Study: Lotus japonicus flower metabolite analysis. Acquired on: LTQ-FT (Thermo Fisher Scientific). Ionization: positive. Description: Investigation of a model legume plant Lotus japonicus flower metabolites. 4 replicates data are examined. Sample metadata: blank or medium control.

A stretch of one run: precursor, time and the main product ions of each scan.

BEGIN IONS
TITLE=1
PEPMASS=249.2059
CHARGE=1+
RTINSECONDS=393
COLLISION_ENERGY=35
100.9913 5
114.9608 34
117.0301 14
172.9937 100
174.0820 6
175.1521 6
231.1291 4
END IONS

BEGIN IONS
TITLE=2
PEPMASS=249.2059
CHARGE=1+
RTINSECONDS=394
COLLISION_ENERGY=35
100.9186 5
114.9699 31
117.0875 11
173.0096 100
173.9641 4
175.0897 6
231.0799 5
END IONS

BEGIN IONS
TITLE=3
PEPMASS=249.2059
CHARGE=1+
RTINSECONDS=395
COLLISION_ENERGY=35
100.9598 5
115.0026 32
173.0282 100
175.1057 5
231.0068 5
END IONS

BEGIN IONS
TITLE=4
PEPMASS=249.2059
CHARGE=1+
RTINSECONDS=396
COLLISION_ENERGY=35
101.0529 4
115.0457 33
117.0474 11
173.0324 100
174.2128 5
175.0527 5
230.9241 5
END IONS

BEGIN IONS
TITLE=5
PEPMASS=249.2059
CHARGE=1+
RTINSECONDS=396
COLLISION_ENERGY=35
100.9449 6
114.9927 32
117.0957 11
172.9939 100
174.2029 4
175.1595 5
231.1759 3
END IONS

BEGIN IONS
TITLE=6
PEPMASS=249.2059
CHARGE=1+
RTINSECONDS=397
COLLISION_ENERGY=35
100.9843 6
114.9859 35
117.0999 13
173.0200 100
174.0962 4
174.9906 7
230.9294 5
END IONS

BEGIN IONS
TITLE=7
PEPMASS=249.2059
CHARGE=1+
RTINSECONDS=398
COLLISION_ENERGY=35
101.0834 6
114.9445 35
117.0651 12
173.0037 100
174.0354 5
174.9514 7
231.1048 5
END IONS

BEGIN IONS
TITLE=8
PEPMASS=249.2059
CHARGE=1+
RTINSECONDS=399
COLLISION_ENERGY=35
101.0526 6
114.9645 32
117.0641 12
173.0305 100
175.1376 6
231.0599 5
END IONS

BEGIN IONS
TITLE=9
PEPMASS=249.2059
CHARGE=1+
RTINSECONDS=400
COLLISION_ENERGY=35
100.8807 6
115.0263 34
117.1239 10
172.9769 100
173.9933 4
175.0036 7
231.2196 4
END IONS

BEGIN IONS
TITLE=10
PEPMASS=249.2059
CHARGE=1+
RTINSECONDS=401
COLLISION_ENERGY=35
101.0868 5
114.9840 34
116.9852 14
173.0099 100
174.0239 3
175.0871 6
231.0836 5
END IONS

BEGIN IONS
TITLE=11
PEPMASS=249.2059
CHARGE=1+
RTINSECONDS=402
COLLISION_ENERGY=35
100.9593 7
114.9790 39
117.0471 13
173.0158 100
174.0361 6
175.0086 8
231.0046 7
END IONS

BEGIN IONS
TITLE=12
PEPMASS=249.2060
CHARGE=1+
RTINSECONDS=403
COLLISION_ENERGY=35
101.0133 5
114.9593 35
116.9795 13
172.9907 100
174.1576 5
175.0926 6
230.9605 5
END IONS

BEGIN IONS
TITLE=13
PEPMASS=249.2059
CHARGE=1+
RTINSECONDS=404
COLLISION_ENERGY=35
100.9526 5
114.9542 33
117.0849 12
172.9673 100
174.0346 5
175.0085 6
231.0578 7
END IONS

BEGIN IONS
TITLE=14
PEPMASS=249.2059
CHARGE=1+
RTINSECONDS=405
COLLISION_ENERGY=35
100.9890 6
114.9809 36
117.0055 11
172.9877 100
174.1826 3
174.9798 5
230.9577 5
END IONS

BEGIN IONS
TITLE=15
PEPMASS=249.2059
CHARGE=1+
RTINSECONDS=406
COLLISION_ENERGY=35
101.0024 7
115.0484 36
116.9980 11
173.0373 100
174.0516 6
175.0808 8
231.0795 4
END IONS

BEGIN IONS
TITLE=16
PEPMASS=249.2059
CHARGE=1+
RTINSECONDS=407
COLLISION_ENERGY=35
100.9662 6
114.9830 33
116.9963 10
173.0038 100
174.0811 4
175.0245 6
231.0343 7
END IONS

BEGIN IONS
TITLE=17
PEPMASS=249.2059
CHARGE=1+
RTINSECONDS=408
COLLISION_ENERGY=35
101.0228 5
114.9984 33
117.1311 13
173.0056 100
173.9994 4
175.0602 8
231.0322 5
END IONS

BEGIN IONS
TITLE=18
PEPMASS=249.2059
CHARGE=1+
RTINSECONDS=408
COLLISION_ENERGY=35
101.0174 5
114.9732 32
116.9952 13
172.9951 100
175.0235 6
231.0873 5
END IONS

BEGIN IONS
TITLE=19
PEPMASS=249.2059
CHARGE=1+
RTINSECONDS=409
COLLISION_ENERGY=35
100.9742 5
114.9497 35
117.1159 12
172.9901 100
174.0090 6
175.1126 6
230.9368 6
END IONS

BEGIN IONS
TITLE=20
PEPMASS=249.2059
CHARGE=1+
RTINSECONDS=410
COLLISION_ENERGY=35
101.0597 5
115.0141 33
117.1193 10
173.0346 100
174.0660 5
175.0879 6
231.1106 5
END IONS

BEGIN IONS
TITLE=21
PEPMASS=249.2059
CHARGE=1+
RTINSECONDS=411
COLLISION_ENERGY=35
100.9885 7
114.9715 38
117.0195 12
172.9753 100
174.0404 4
174.9600 7
231.0543 5
END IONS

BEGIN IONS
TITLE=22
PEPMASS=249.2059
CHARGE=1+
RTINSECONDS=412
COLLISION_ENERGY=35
101.0469 6
114.9865 38
117.0456 13
173.0367 100
174.0888 5
175.1067 7
231.0375 6
END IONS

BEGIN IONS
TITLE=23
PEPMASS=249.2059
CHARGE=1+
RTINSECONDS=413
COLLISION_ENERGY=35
101.0764 8
115.0085 32
117.1165 12
173.0160 100
175.1317 5
231.1192 4
END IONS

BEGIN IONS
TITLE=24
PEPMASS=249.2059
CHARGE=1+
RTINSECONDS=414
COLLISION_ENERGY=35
101.0074 7
115.0275 32
117.0416 13
172.9737 100
174.0207 6
174.9666 6
230.9583 5
END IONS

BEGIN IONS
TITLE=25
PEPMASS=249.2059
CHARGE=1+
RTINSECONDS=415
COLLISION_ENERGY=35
101.1351 4
115.0749 34
117.0581 12
173.0112 100
174.0471 5
175.0778 5
231.0137 5
END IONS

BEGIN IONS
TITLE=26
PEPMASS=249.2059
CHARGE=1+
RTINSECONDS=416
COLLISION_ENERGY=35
101.0258 6
114.9926 34
117.0067 13
173.0000 100
174.0749 3
175.0799 5
231.0236 5
END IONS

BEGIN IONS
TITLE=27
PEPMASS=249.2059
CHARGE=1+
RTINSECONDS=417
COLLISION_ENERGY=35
100.9698 7
115.0145 33
117.0063 12
173.0083 100
174.1197 4
175.0515 7
231.1460 5
END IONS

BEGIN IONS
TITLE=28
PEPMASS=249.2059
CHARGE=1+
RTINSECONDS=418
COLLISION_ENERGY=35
101.0393 6
114.9444 37
116.9860 14
173.0085 100
174.0435 4
174.9387 5
230.9619 7
END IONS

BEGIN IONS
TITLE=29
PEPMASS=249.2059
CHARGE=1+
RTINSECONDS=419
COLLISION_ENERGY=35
101.0113 7
114.9692 37
117.0654 15
172.9612 100
174.1023 6
175.1332 5
230.8651 6
END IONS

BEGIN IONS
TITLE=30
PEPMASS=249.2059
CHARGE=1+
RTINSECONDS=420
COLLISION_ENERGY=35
100.9240 6
114.9109 34
117.0122 12
172.9872 100
174.1055 6
175.1057 6
230.9700 6
END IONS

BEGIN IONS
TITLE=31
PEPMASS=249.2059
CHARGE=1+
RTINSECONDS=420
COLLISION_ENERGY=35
100.9384 6
114.9940 33
117.0748 12
172.9653 100
174.0793 4
175.0248 6
231.0252 5
END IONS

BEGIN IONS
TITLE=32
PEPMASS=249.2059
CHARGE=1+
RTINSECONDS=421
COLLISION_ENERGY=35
101.1063 6
115.0705 35
116.9396 14
173.0176 100
174.0304 3
174.9467 7
231.0686 5
END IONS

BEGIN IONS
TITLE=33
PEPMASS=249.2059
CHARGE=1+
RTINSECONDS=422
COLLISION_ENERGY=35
101.0115 5
114.9922 31
116.8947 14
173.0409 100
175.1075 4
231.0655 5
END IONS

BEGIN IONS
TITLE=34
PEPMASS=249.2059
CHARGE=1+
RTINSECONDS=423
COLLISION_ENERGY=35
101.0585 6
114.9834 31
117.0623 13
173.0227 100
175.1160 6
231.0908 6
END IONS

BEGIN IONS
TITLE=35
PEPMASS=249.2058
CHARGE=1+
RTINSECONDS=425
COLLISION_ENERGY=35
100.9312 6
114.9662 34
116.9862 11
172.9986 100
174.1763 6
175.1218 6
231.0184 5
END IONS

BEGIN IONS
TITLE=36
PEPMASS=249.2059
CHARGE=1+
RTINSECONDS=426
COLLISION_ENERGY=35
101.0780 6
115.0877 37
116.9977 14
173.1085 100
174.1811 5
175.1527 6
231.0633 6
END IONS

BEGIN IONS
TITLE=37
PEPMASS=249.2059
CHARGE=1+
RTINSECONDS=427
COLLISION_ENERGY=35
100.8902 5
115.0139 30
116.9344 13
173.0029 100
174.0213 5
175.0773 7
231.0557 4
END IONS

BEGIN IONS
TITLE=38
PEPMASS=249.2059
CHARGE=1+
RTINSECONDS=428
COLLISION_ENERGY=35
101.0856 5
115.0409 31
117.0133 11
173.0267 100
174.1495 4
175.0852 7
231.0589 6
END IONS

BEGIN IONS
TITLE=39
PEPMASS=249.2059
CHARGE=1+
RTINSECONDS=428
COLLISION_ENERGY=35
101.0104 6
115.0027 37
117.0124 14
173.0091 100
173.9901 4
174.9709 6
230.9471 5
END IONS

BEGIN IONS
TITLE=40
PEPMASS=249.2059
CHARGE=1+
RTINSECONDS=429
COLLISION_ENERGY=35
101.0149 6
115.0022 33
117.0237 11
173.1256 100
174.1722 3
175.0086 6
231.0389 4
END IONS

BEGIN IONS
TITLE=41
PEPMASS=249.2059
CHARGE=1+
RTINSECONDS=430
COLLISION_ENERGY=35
100.9662 5
114.9510 34
116.9640 13
172.9781 100
173.9866 5
174.9536 8
231.2119 3
END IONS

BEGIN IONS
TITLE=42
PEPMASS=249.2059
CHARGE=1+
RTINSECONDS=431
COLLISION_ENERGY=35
101.0056 6
114.9744 31
117.0051 14
172.9671 100
174.0928 4
175.0140 7
231.1146 4
END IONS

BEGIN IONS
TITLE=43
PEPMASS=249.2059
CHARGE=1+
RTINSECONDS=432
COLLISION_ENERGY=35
100.9342 6
114.9430 33
116.9083 15
172.9499 100
174.0526 5
175.0491 8
231.0369 5
END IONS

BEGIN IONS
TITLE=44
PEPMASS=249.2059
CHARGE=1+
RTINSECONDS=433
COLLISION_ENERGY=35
100.9377 5
115.0092 33
116.9529 13
173.0386 100
174.0074 3
174.9335 7
231.0161 5
END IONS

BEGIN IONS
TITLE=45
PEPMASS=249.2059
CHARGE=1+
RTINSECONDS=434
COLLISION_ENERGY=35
101.0671 5
115.0434 32
116.8932 13
172.9836 100
174.0412 3
174.9257 6
231.0318 5
END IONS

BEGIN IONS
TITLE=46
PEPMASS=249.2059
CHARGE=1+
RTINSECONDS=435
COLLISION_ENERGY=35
100.9015 5
114.9849 31
117.0623 11
173.0310 100
174.0937 4
174.8758 6
230.9015 6
END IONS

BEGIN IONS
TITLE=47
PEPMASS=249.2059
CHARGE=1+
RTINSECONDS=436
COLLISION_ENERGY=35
101.0482 6
114.9272 34
117.0911 14
173.0615 100
174.1187 5
175.1099 6
231.0133 6
END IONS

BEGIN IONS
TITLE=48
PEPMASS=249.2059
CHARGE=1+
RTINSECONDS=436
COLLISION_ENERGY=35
101.0532 6
114.9487 36
116.9501 11
172.9641 100
174.0567 5
174.9169 7
230.9702 7
END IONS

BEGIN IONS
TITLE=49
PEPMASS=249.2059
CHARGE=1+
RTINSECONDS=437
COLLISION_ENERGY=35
100.9619 6
114.9787 35
117.0362 11
172.9953 100
174.1949 5
175.0361 5
231.0047 5
END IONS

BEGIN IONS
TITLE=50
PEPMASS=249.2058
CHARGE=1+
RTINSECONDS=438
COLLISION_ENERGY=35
101.0556 5
115.0536 32
117.0970 11
173.0268 100
174.1935 4
175.0633 5
230.9826 4
END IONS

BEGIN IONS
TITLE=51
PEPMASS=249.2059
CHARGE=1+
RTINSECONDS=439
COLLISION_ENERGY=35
100.9549 6
114.9441 33
117.1266 13
172.9810 100
174.1991 5
175.1413 5
231.1455 6
END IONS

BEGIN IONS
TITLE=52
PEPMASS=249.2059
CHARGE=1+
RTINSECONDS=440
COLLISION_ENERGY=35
101.0576 6
114.9257 35
117.0292 13
172.9507 100
173.9961 4
175.0043 6
231.0610 5
END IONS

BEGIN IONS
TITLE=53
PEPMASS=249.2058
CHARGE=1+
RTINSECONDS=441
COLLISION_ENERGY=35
100.8849 6
115.0268 35
116.9028 14
172.9884 100
174.0461 5
174.9765 8
230.9149 5
END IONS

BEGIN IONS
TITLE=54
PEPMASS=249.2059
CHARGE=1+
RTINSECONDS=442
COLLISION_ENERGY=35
100.9367 6
114.9272 30
116.9757 13
172.9603 100
174.0600 6
175.1204 7
231.2152 5
END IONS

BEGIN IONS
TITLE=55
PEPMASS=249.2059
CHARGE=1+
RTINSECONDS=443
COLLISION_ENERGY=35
100.9196 5
115.0461 31
117.0208 12
172.9771 100
174.0370 5
175.0542 8
231.0010 5
END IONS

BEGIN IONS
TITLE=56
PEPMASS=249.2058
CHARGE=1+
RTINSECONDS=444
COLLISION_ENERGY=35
100.9126 6
114.9665 35
117.0720 11
172.9660 100
175.0232 8
230.9054 5
END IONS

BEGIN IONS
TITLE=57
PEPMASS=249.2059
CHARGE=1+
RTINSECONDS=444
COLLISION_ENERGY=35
100.9178 5
114.9912 35
116.9897 11
173.0283 100
174.1894 6
175.0128 6
231.1048 4
END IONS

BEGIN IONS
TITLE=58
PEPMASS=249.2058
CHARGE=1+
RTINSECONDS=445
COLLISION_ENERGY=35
100.9863 5
114.9758 32
117.0251 14
173.0019 100
174.2002 8
175.0316 6
231.0947 5
END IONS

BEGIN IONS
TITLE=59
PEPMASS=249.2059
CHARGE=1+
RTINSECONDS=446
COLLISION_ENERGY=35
100.9942 5
114.9839 32
117.0730 14
173.0166 100
174.2009 4
175.1199 6
230.9651 5
END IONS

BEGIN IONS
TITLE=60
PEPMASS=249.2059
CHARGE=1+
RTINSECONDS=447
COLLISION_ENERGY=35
100.9944 5
115.1472 30
116.9775 12
173.0194 100
174.1042 4
175.0005 7
231.0470 6
END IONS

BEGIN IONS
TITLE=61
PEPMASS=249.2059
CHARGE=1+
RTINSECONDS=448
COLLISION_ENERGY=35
101.0572 6
114.9661 36
116.9831 13
172.9960 100
174.1867 6
175.0785 6
231.2146 5
END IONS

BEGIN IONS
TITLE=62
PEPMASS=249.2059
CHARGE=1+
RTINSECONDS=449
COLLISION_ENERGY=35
101.0305 7
114.9237 34
116.9893 14
172.9932 100
174.0712 6
174.9760 6
230.9513 7
END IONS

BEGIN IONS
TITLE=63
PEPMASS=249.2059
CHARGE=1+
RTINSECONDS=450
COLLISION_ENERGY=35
101.0739 6
115.0049 34
116.9989 13
173.0550 100
175.1267 6
231.0001 6
END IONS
